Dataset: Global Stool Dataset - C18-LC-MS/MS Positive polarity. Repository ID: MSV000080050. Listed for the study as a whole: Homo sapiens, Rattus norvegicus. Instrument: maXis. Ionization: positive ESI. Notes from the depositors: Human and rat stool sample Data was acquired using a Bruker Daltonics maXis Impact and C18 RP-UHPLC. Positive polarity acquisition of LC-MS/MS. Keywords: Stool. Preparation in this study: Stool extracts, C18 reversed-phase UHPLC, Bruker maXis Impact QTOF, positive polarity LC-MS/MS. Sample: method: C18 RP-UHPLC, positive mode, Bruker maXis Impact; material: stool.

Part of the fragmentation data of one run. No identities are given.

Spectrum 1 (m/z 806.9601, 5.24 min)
m/z | Relative intensity
:-: | :-:
133.085 | 1000
177.111 | 578
481.259 | 369
525.284 | 324
569.309 | 323
349.182 | 322
437.233 | 281
393.207 | 270
613.337 | 252
305.156 | 154
199.094 | 145
261.129 | 136
221.136 | 134
570.313 | 131
155.069 | 123
327.196 | 118
375.200 | 116
419.227 | 108
287.146 | 107
175.096 | 106
331.172 | 105
657.366 | 95

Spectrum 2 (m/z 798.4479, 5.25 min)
m/z | Relative intensity
:-: | :-:
133.085 | 1000
481.259 | 682
177.110 | 617
525.283 | 525
305.158 | 384
569.310 | 384
393.206 | 349
437.234 | 333
349.182 | 313
613.336 | 248
144.075 | 225
287.147 | 218
221.137 | 202
113.058 | 190
526.287 | 172
175.093 | 170
261.131 | 160
331.173 | 159
134.088 | 141
243.120 | 133
306.162 | 131
131.070 | 125

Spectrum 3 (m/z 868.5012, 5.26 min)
m/z | Relative intensity
:-: | :-:
868.502 | 1000
133.086 | 15
177.112 | 8
569.312 | 7
393.208 | 7
525.284 | 6
437.235 | 6
481.259 | 6

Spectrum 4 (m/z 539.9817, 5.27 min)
m/z | Relative intensity
:-: | :-:
133.085 | 1000
177.111 | 396
111.044 | 179
137.059 | 150
155.070 | 133
525.282 | 129
199.096 | 117
113.058 | 102
95.047 | 96
195.121 | 94
481.257 | 93
99.043 | 93
437.235 | 90
221.137 | 82
157.084 | 74
287.146 | 70
261.126 | 68
102.067 | 63
393.208 | 62
139.073 | 60
134.087 | 58
361.196 | 56

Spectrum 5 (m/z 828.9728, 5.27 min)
m/z | Relative intensity
:-: | :-:
133.085 | 1000
177.110 | 615
525.286 | 415
393.207 | 352
481.259 | 346
569.310 | 336
437.234 | 311
613.336 | 234
349.181 | 227
175.094 | 198
305.154 | 161
221.137 | 152
287.146 | 137
261.129 | 131
155.069 | 128
657.362 | 127
526.289 | 103
570.315 | 101
157.084 | 100
131.069 | 99
199.095 | 99
371.224 | 98

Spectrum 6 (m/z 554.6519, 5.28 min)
m/z | Relative intensity
:-: | :-:
133.085 | 1000
177.111 | 425
481.262 | 391
437.232 | 360
525.284 | 353
393.207 | 328
349.179 | 242
305.154 | 198
376.127 | 192
111.043 | 185
482.263 | 155
217.103 | 135
95.048 | 131
195.118 | 129
102.067 | 128
134.089 | 126
155.070 | 125
365.147 | 116
261.130 | 110
137.060 | 107
445.213 | 107
277.095 | 105

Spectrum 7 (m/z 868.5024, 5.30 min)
m/z | Relative intensity
:-: | :-:
868.502 | 1000
133.085 | 102
525.284 | 38
437.237 | 29
177.110 | 27
481.253 | 27
613.334 | 25
349.181 | 24
569.312 | 16
201.110 | 16
595.327 | 15
438.237 | 15
419.226 | 14
195.119 | 14
309.166 | 13
393.213 | 12
415.249 | 12
134.090 | 12
239.151 | 11
131.074 | 11
463.246 | 11
113.061 | 11

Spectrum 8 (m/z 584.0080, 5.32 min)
m/z | Relative intensity
:-: | :-:
343.164 | 1000
133.085 | 469
177.111 | 214
525.283 | 122
481.261 | 114
569.311 | 113
437.233 | 92
464.217 | 86
155.069 | 78
344.169 | 71
349.179 | 61
111.044 | 61
393.211 | 61
261.131 | 58
283.172 | 57
137.058 | 56
113.060 | 54
221.136 | 53
277.095 | 52
195.121 | 45
91.045 | 42
239.148 | 41

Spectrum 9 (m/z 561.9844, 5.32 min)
m/z | Relative intensity
:-: | :-:
560.393 | 1000
133.085 | 203
525.285 | 154
481.261 | 141
437.233 | 137
177.112 | 90
393.209 | 65
137.059 | 54
305.156 | 53
349.182 | 42
111.044 | 42
560.299 | 42
113.058 | 42
394.212 | 41

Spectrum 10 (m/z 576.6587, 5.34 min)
m/z | Relative intensity
:-: | :-:
133.086 | 1000
481.262 | 601
525.287 | 493
177.111 | 462
437.236 | 399
393.209 | 398
574.969 | 385
569.313 | 344
349.183 | 306
574.633 | 227
261.132 | 193
277.094 | 179
113.059 | 160
305.155 | 154
239.146 | 151
102.067 | 141
111.043 | 139
199.094 | 126
243.119 | 126
526.292 | 122
287.144 | 116
137.060 | 114

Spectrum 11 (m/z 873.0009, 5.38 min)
m/z | Relative intensity
:-: | :-:
133.085 | 1000
177.111 | 675
175.097 | 240
569.311 | 232
393.210 | 215
613.336 | 213
481.260 | 175
437.235 | 168
144.078 | 159
221.136 | 152
525.291 | 149
375.204 | 145
349.180 | 120
701.393 | 118
219.124 | 105
283.174 | 102
331.173 | 102
243.121 | 101
265.162 | 97
155.070 | 96
482.262 | 95
287.150 | 92

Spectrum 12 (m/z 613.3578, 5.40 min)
m/z | Relative intensity
:-: | :-:
133.086 | 1000
177.111 | 520
481.258 | 360
569.310 | 267
525.286 | 247
437.237 | 210
393.207 | 205
155.070 | 195
245.112 | 191
91.048 | 140
144.075 | 124
137.061 | 123
102.067 | 122
331.171 | 120
348.161 | 113
113.059 | 110
327.203 | 109
111.043 | 105
349.184 | 100
526.287 | 95
99.042 | 94
181.085 | 92

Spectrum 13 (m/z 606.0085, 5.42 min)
m/z | Relative intensity
:-: | :-:
133.086 | 1000
569.311 | 701
525.284 | 652
437.234 | 533
177.111 | 507
481.260 | 481
393.206 | 360
604.321 | 354
305.155 | 346
603.986 | 316
126.022 | 271
261.130 | 262
482.265 | 244
303.196 | 217
199.096 | 194
137.059 | 185
243.119 | 185
349.182 | 185
166.088 | 184
134.089 | 171
175.094 | 161
221.136 | 160

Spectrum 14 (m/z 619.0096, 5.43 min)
m/z | Relative intensity
:-: | :-:
540.003 | 1000
133.085 | 686
525.285 | 542
569.312 | 507
437.233 | 498
613.335 | 402
481.260 | 380
477.988 | 351
177.111 | 338
558.012 | 310
349.182 | 274
393.209 | 261
570.314 | 260
526.291 | 200
144.077 | 190
475.991 | 188
393.967 | 168
305.154 | 158
614.344 | 151
155.068 | 137
249.042 | 130
602.321 | 129

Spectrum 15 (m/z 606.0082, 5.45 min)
m/z | Relative intensity
:-: | :-:
525.283 | 1000
133.085 | 962
569.309 | 715
393.208 | 598
481.261 | 564
305.155 | 456
437.233 | 437
177.110 | 410
349.181 | 344
137.061 | 294
199.095 | 281
126.020 | 273
603.985 | 248
394.207 | 235
331.173 | 228
438.239 | 216
217.102 | 215
466.237 | 195
111.044 | 188
303.193 | 182
177.088 | 179
463.252 | 178

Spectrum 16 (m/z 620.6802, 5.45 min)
m/z | Relative intensity
:-: | :-:
540.003 | 1000
133.084 | 670
618.662 | 407
618.994 | 404
558.014 | 393
477.986 | 389
481.258 | 364
525.287 | 358
437.232 | 319
569.311 | 319
177.112 | 292
475.990 | 247
393.209 | 215
415.970 | 209
305.154 | 194
541.006 | 191
613.336 | 184
570.314 | 180
393.970 | 175
413.977 | 172
331.954 | 172
455.984 | 169

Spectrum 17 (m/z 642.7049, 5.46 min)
m/z | Relative intensity
:-: | :-:
133.085 | 1000
177.111 | 562
481.257 | 454
155.070 | 239
393.210 | 224
331.169 | 195
525.286 | 192
111.044 | 179
221.137 | 173
569.311 | 170
134.086 | 143
261.127 | 138
124.079 | 135
437.237 | 129
570.305 | 124
113.058 | 122
195.118 | 122
102.067 | 122
482.266 | 121
199.095 | 119
139.075 | 114
144.077 | 112

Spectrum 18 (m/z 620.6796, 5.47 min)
m/z | Relative intensity
:-: | :-:
540.001 | 1000
133.084 | 865
477.983 | 525
558.011 | 400
177.109 | 335
455.982 | 320
525.281 | 313
393.964 | 285
569.310 | 258
475.989 | 249
349.180 | 244
481.258 | 219
393.204 | 213
413.971 | 180
269.931 | 176
437.229 | 174
618.991 | 169
305.154 | 152
540.998 | 149
331.949 | 145
618.650 | 142
125.988 | 139

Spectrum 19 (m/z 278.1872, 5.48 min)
m/z | Relative intensity
:-: | :-:
278.188 | 1000
234.125 | 752
249.148 | 364
186.126 | 145
235.128 | 117
250.151 | 69
201.148 | 62
248.140 | 47
200.141 | 35

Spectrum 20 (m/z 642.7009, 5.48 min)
m/z | Relative intensity
:-: | :-:
133.084 | 1000
177.110 | 651
569.306 | 538
525.284 | 449
481.255 | 275
331.168 | 259
137.058 | 257
613.330 | 255
349.177 | 250
393.204 | 225
111.043 | 224
437.229 | 211
155.067 | 189
166.087 | 181
287.143 | 181
221.136 | 180
91.047 | 175
570.307 | 172
595.321 | 162
243.118 | 156
125.065 | 148
144.074 | 146

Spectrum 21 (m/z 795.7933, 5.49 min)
m/z | Relative intensity
:-: | :-:
133.084 | 1000
177.110 | 551
371.221 | 205
415.247 | 169
131.068 | 167
327.199 | 160
239.146 | 152
137.057 | 147
221.135 | 138
349.180 | 127
134.089 | 125
283.172 | 122
525.282 | 115
437.229 | 102
459.275 | 99
175.094 | 93
481.258 | 87
195.119 | 86
419.226 | 82
569.303 | 76
393.205 | 74
113.058 | 67

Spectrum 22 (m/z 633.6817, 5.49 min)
m/z | Relative intensity
:-: | :-:
133.083 | 1000
525.280 | 953
481.255 | 945
177.110 | 856
569.305 | 792
437.232 | 776
349.178 | 487
261.126 | 468
393.208 | 461
613.333 | 458
507.272 | 406
155.067 | 376
526.276 | 358
188.098 | 304
614.337 | 304
227.098 | 289
570.318 | 279
239.144 | 278
277.095 | 271
113.058 | 259
305.150 | 256
225.108 | 227

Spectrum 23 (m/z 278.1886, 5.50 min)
m/z | Relative intensity
:-: | :-:
234.126 | 1000
278.188 | 969
249.148 | 870
186.125 | 420
235.127 | 358
250.150 | 167
201.147 | 141
248.139 | 125
200.140 | 93
207.101 | 60
172.109 | 56
219.101 | 56
187.128 | 54
158.093 | 49

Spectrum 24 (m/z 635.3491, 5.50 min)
m/z | Relative intensity
:-: | :-:
133.084 | 1000
177.109 | 687
569.302 | 521
613.329 | 458
393.204 | 348
481.253 | 322
525.279 | 296
633.330 | 266
437.230 | 254
570.302 | 235
633.658 | 220
482.251 | 215
221.137 | 185
614.332 | 178
233.069 | 174
261.128 | 171
349.174 | 168
305.151 | 166
139.069 | 162
188.097 | 142
155.065 | 137
277.095 | 126

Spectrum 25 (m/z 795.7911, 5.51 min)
m/z | Relative intensity
:-: | :-:
133.083 | 1000
177.108 | 928
175.092 | 344
283.167 | 214
155.064 | 190
327.198 | 187
371.223 | 177
313.158 | 161
221.134 | 157
525.277 | 156
131.069 | 148
239.144 | 144
415.244 | 143
134.088 | 132
195.118 | 128
137.059 | 124
569.302 | 116
393.204 | 111
475.161 | 104
217.100 | 102
570.314 | 98
139.076 | 97

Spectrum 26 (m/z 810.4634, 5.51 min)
m/z | Relative intensity
:-: | :-:
133.083 | 1000
177.109 | 695
283.169 | 190
134.087 | 139
371.221 | 122
327.194 | 116
178.113 | 116
239.143 | 111
131.070 | 111
415.244 | 107
349.173 | 102
113.056 | 100
175.093 | 81
481.247 | 80
309.183 | 79
219.120 | 77
437.230 | 72
503.292 | 72
299.137 | 68
99.041 | 67
569.305 | 66
287.143 | 65

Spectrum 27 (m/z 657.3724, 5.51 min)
m/z | Relative intensity
:-: | :-:
133.084 | 1000
177.109 | 508
569.302 | 502
613.330 | 489
437.226 | 372
144.074 | 342
525.276 | 292
481.256 | 289
175.091 | 252
393.204 | 225
284.191 | 222
199.090 | 215
239.143 | 215
113.056 | 196
271.134 | 187
161.110 | 164
99.042 | 162
134.084 | 159
283.170 | 158
166.085 | 154
614.326 | 154
357.241 | 151

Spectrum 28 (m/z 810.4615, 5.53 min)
m/z | Relative intensity
:-: | :-:
133.083 | 1000
177.108 | 524
283.167 | 138
113.057 | 132
371.219 | 131
175.092 | 128
195.117 | 125
137.057 | 124
134.086 | 121
131.066 | 117
239.143 | 116
481.247 | 114
309.186 | 97
415.243 | 94
124.081 | 84
569.306 | 82
95.046 | 81
155.067 | 80
393.197 | 77
139.070 | 74
287.141 | 74
525.276 | 73

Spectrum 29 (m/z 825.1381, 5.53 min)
m/z | Relative intensity
:-: | :-:
133.083 | 1000
177.108 | 438
283.169 | 220
371.222 | 193
239.141 | 136
221.133 | 135
415.248 | 120
327.196 | 117
823.420 | 117
175.093 | 113
349.175 | 113
525.275 | 108
131.067 | 103
481.249 | 97
305.150 | 93
134.084 | 88
309.179 | 88
178.115 | 86
569.308 | 85
111.040 | 79
393.198 | 77
222.137 | 74

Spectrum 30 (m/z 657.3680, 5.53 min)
m/z | Relative intensity
:-: | :-:
133.084 | 1000
525.279 | 400
155.066 | 348
177.108 | 334
613.329 | 285
481.252 | 205
199.090 | 201
437.226 | 190
482.250 | 172
569.300 | 171
507.270 | 148
233.064 | 145
221.131 | 136
144.072 | 135
299.132 | 134
188.111 | 131
393.202 | 129
305.146 | 121
111.042 | 118
212.136 | 109
137.055 | 108
239.142 | 106

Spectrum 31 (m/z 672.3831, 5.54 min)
m/z | Relative intensity
:-: | :-:
133.083 | 1000
177.108 | 427
481.250 | 360
525.278 | 343
393.198 | 226
613.326 | 211
569.300 | 185
155.067 | 179
178.111 | 125
113.058 | 120
188.098 | 120
251.074 | 120
165.087 | 109
287.142 | 109
132.097 | 104
89.059 | 103
119.045 | 102
221.134 | 102
175.094 | 101
163.033 | 100
109.063 | 99
166.088 | 99

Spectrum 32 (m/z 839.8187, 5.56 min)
m/z | Relative intensity
:-: | :-:
133.083 | 1000
177.109 | 589
327.195 | 132
113.058 | 121
175.094 | 99
239.145 | 98
437.228 | 93
415.247 | 90
221.134 | 90
393.202 | 85
131.069 | 84
283.170 | 83
371.224 | 80
459.272 | 78
481.253 | 78
178.115 | 75
287.147 | 69
349.178 | 69
199.092 | 60
569.305 | 57
525.280 | 53
438.233 | 51

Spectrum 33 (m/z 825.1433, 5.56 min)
m/z | Relative intensity
:-: | :-:
133.084 | 1000
177.110 | 582
327.196 | 150
175.096 | 147
221.135 | 145
459.270 | 140
283.170 | 136
113.057 | 129
371.223 | 117
481.251 | 109
591.355 | 101
131.067 | 96
437.226 | 96
613.338 | 96
393.208 | 93
195.120 | 88
345.142 | 86
127.047 | 79
155.067 | 75
211.227 | 73
137.058 | 72
179.069 | 71

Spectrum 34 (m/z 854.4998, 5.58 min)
m/z | Relative intensity
:-: | :-:
133.085 | 1000
177.111 | 535
371.224 | 151
131.070 | 143
175.096 | 119
459.280 | 114
437.239 | 109
327.199 | 107
569.308 | 106
221.137 | 95
481.260 | 95
415.251 | 93
349.177 | 86
219.119 | 83
178.113 | 79
265.165 | 75
393.207 | 71
195.120 | 68
239.147 | 67
283.173 | 67
595.333 | 67
305.151 | 60

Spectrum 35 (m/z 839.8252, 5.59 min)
m/z | Relative intensity
:-: | :-:
133.085 | 1000
177.111 | 381
415.255 | 112
283.177 | 103
195.123 | 98
239.150 | 86
134.089 | 81
327.200 | 81
525.289 | 79
569.315 | 77
131.068 | 73
217.102 | 72
113.056 | 70
175.094 | 69
305.151 | 69
437.240 | 69
178.112 | 68
309.188 | 67
125.056 | 60
349.179 | 59
120.081 | 56
219.122 | 55

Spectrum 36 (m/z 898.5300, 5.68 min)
m/z | Relative intensity
:-: | :-:
133.086 | 1000
177.112 | 678
481.261 | 336
221.137 | 321
175.095 | 281
525.288 | 238
131.069 | 181
613.341 | 151
137.057 | 143
415.253 | 142
475.174 | 140
327.202 | 138
283.175 | 134
393.207 | 134
321.128 | 133
219.122 | 129
437.236 | 127
139.074 | 124
220.124 | 121
353.216 | 118
221.240 | 117
526.283 | 117

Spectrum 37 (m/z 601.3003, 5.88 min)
m/z | Relative intensity
:-: | :-:
357.181 | 1000
358.187 | 273
180.099 | 263
478.229 | 140
601.297 | 138
482.228 | 135
182.083 | 134
449.308 | 103
287.138 | 96
448.306 | 90
301.156 | 88
269.091 | 80
283.144 | 78
479.238 | 75
286.132 | 68
199.122 | 68
439.100 | 65
299.140 | 62
430.289 | 61
321.222 | 60
374.669 | 59
484.243 | 59

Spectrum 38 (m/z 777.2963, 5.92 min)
m/z | Relative intensity
:-: | :-:
299.138 | 1000
475.170 | 475
300.138 | 404
301.154 | 303
303.132 | 293
180.104 | 205
287.138 | 192
120.080 | 191
166.084 | 188
148.074 | 155
356.132 | 141
354.118 | 139
285.128 | 138
478.189 | 125
603.275 | 124
491.184 | 123
370.123 | 121
476.178 | 119
289.157 | 114
367.163 | 110
461.151 | 107
146.089 | 104

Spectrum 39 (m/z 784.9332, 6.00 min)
m/z | Relative intensity
:-: | :-:
227.174 | 1000
199.179 | 549
228.180 | 479
213.163 | 294
326.243 | 280
465.253 | 255
425.310 | 205
211.143 | 197
492.253 | 193
327.246 | 191
597.324 | 178
185.162 | 174
136.077 | 173
444.287 | 167
200.179 | 161
284.143 | 161
426.324 | 161
491.241 | 161
475.175 | 157
514.818 | 157
357.135 | 154
491.751 | 154

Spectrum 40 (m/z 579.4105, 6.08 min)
m/z | Relative intensity
:-: | :-:
579.410 | 1000
401.194 | 114
402.193 | 51
576.335 | 51
508.348 | 46
561.405 | 46
172.109 | 36
577.331 | 35
543.391 | 33
509.351 | 30
227.145 | 29
300.142 | 28
337.252 | 26
299.142 | 25
292.128 | 25
221.160 | 25
394.276 | 25
219.064 | 24
213.162 | 23
456.310 | 23
76.946 | 22
403.243 | 22

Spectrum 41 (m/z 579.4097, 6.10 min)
m/z | Relative intensity
:-: | :-:
579.410 | 1000
401.192 | 421
165.128 | 108
279.234 | 105
131.087 | 103
271.202 | 87
402.197 | 87
337.247 | 85
135.120 | 82
577.330 | 80
199.148 | 78
561.394 | 77
227.121 | 76
295.224 | 72
209.131 | 72
165.090 | 68
401.257 | 66
213.120 | 66
343.176 | 66
403.198 | 66
221.137 | 65
562.399 | 65

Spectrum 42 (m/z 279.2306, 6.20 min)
m/z | Relative intensity
:-: | :-:
234.127 | 1000
249.149 | 254
235.134 | 237
226.032 | 169
171.112 | 156
203.119 | 149
186.125 | 146
207.105 | 146
248.156 | 146
150.037 | 139
109.116 | 137
105.071 | 125
157.088 | 125
210.136 | 125
182.068 | 120
206.096 | 119
277.067 | 115
183.035 | 114
272.141 | 114
128.065 | 112
154.941 | 112
201.050 | 112

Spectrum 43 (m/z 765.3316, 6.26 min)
m/z | Relative intensity
:-: | :-:
301.154 | 1000
180.102 | 451
299.137 | 281
302.157 | 267
466.233 | 252
477.190 | 207
343.166 | 198
344.166 | 157
289.154 | 137
478.193 | 120
642.269 | 113
643.264 | 99
354.120 | 89
300.139 | 78
302.193 | 75
763.350 | 73
134.093 | 72
253.134 | 68
585.266 | 68
181.104 | 67
467.238 | 65
345.170 | 64

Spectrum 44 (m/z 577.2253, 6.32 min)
m/z | Relative intensity
:-: | :-:
401.193 | 1000
560.408 | 357
147.114 | 313
204.134 | 261
402.196 | 257
575.310 | 201
141.100 | 199
542.394 | 199
543.398 | 187
248.056 | 113
135.113 | 104
206.127 | 102
402.250 | 100
130.083 | 98
355.263 | 94
205.140 | 93
235.199 | 92
149.130 | 90
165.129 | 85
166.032 | 84
219.067 | 83
221.124 | 83

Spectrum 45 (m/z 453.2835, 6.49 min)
m/z | Relative intensity
:-: | :-:
453.283 | 1000
351.250 | 123
375.252 | 113
393.262 | 102
351.189 | 95
278.159 | 91
321.263 | 81
355.262 | 80
147.116 | 77
163.153 | 77
273.188 | 73
251.080 | 71
215.152 | 70
157.101 | 68
253.204 | 68
125.018 | 67
143.083 | 67
151.089 | 66
414.306 | 59
175.146 | 59
333.170 | 58
159.113 | 57

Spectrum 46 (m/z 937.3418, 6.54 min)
m/z | Relative intensity
:-: | :-:
299.141 | 1000
475.175 | 959
476.178 | 239
300.144 | 181
477.180 | 40

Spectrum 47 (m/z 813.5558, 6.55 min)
m/z | Relative intensity
:-: | :-:
353.250 | 1000
371.260 | 459
389.271 | 401
335.239 | 280
354.253 | 233
271.171 | 164
355.263 | 124
245.154 | 107
372.264 | 105
390.274 | 100
336.243 | 84
317.227 | 58
373.272 | 45

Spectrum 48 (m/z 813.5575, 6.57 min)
m/z | Relative intensity
:-: | :-:
353.250 | 1000
389.271 | 421
371.260 | 420
335.238 | 288
354.253 | 216
271.170 | 185
245.155 | 117
372.264 | 113
390.275 | 96
355.263 | 89
336.242 | 70
317.228 | 59
272.173 | 44

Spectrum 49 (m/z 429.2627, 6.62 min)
m/z | Relative intensity
:-: | :-:
429.264 | 1000
242.123 | 281
310.250 | 134
353.247 | 128
209.116 | 104
336.240 | 104
230.126 | 100
159.123 | 92
338.254 | 79
127.074 | 78
410.197 | 75
199.148 | 74
237.103 | 74
245.153 | 74
222.147 | 73
224.113 | 73
299.139 | 73
310.245 | 73
143.083 | 73
288.127 | 73
175.113 | 71
153.032 | 69

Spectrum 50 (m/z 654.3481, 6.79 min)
m/z | Relative intensity
:-: | :-:
165.090 | 1000
177.091 | 926
475.341 | 663
460.305 | 545
151.075 | 471
191.108 | 459
403.284 | 435
461.313 | 363
205.125 | 329
166.093 | 289
152.077 | 257
652.376 | 239
481.294 | 224
203.101 | 216
651.363 | 212
476.332 | 204
367.253 | 190
299.140 | 172
119.072 | 168
385.275 | 158
572.597 | 156
251.145 | 152

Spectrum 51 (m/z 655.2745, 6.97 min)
m/z | Relative intensity
:-: | :-:
655.277 | 1000
165.090 | 337
596.257 | 169
583.243 | 111
166.092 | 109
205.129 | 107
299.136 | 97
223.145 | 96
622.015 | 96
159.116 | 95
121.104 | 81
145.103 | 81
460.327 | 81
504.315 | 77
478.287 | 76
147.081 | 75
155.099 | 75
355.095 | 72
468.449 | 71
426.443 | 69
185.025 | 68
363.085 | 68

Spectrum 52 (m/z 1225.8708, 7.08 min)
m/z | Relative intensity
:-: | :-:
373.277 | 1000
355.265 | 843
374.278 | 695
356.267 | 382
817.585 | 379
818.587 | 301
391.285 | 168
799.572 | 160
819.589 | 93
800.576 | 84
375.280 | 77
357.269 | 42
781.561 | 41
392.287 | 41

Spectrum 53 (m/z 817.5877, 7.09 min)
m/z | Relative intensity
:-: | :-:
355.268 | 1000
373.277 | 998
356.268 | 987
374.278 | 764
337.252 | 305
357.269 | 196
245.153 | 142
355.884 | 132
391.284 | 113
375.279 | 108
319.242 | 105
213.163 | 73
338.255 | 63
373.908 | 55
247.168 | 49
159.116 | 45
259.169 | 45
241.195 | 41

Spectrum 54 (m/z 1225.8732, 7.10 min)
m/z | Relative intensity
:-: | :-:
373.277 | 1000
355.266 | 881
374.278 | 805
356.267 | 537
817.584 | 386
818.587 | 284
391.284 | 224
799.571 | 206
800.574 | 105
375.280 | 100
819.589 | 93
781.560 | 61
337.252 | 59
392.287 | 57
373.908 | 56
357.269 | 52

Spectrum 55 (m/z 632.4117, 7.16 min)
m/z | Relative intensity
:-: | :-:
355.262 | 1000
465.251 | 347
356.265 | 294
447.240 | 269
373.273 | 144
466.255 | 108
448.243 | 83
483.262 | 50
429.227 | 43
245.151 | 43

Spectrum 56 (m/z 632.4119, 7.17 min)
m/z | Relative intensity
:-: | :-:
355.263 | 1000
465.251 | 430
447.241 | 333
356.266 | 224
373.272 | 145
466.256 | 116
483.262 | 85
448.244 | 77
429.229 | 62
245.152 | 61
337.251 | 54
159.115 | 48
374.276 | 44
213.160 | 41

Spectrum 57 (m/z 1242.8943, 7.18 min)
m/z | Relative intensity
:-: | :-:
373.273 | 1000
426.321 | 997
355.263 | 554
817.580 | 416
427.324 | 289
374.276 | 275
818.584 | 200
431.276 | 170
356.265 | 153
391.284 | 133
819.589 | 79
799.570 | 75
855.526 | 54
839.565 | 49
800.573 | 45
392.286 | 44
834.607 | 44

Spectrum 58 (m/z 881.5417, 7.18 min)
m/z | Relative intensity
:-: | :-:
355.262 | 1000
373.273 | 703
356.266 | 256
374.276 | 185
357.276 | 122
337.252 | 66
391.284 | 55

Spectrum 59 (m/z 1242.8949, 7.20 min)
m/z | Relative intensity
:-: | :-:
373.273 | 1000
426.321 | 871
355.263 | 432
817.581 | 382
427.324 | 289
374.276 | 246
818.585 | 225
431.276 | 157
391.284 | 149
356.266 | 119
799.569 | 62
819.588 | 51

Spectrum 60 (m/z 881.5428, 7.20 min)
m/z | Relative intensity
:-: | :-:
355.262 | 1000
373.273 | 608
356.265 | 220
374.275 | 149
357.276 | 116
391.283 | 49
337.251 | 43

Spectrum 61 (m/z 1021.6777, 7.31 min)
m/z | Relative intensity
:-: | :-:
383.330 | 1000
401.339 | 748
419.349 | 287
384.331 | 276
355.263 | 262
559.356 | 234
365.320 | 203
373.274 | 198
402.342 | 161
541.358 | 122
141.018 | 82
578.377 | 82
595.384 | 80
357.273 | 77
403.346 | 77
374.277 | 76
420.359 | 70
366.321 | 70
255.205 | 69
577.371 | 66
438.366 | 66
283.241 | 59

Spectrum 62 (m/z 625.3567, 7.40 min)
m/z | Relative intensity
:-: | :-:
622.028 | 1000
395.294 | 506
623.031 | 364
413.305 | 172
540.003 | 161
396.297 | 148
558.014 | 96
477.990 | 58
414.307 | 51
541.006 | 50
393.967 | 48
287.202 | 45
267.214 | 44

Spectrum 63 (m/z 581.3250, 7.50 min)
m/z | Relative intensity
:-: | :-:
460.302 | 1000
151.074 | 966
191.108 | 872
581.323 | 619
177.089 | 525
201.128 | 345
165.088 | 305
343.135 | 299
344.260 | 259
579.356 | 252
219.141 | 242
135.114 | 240
205.128 | 224
235.203 | 216
257.187 | 214
310.235 | 212
568.236 | 212
161.133 | 206
189.089 | 198
367.261 | 192
141.014 | 190
386.276 | 178
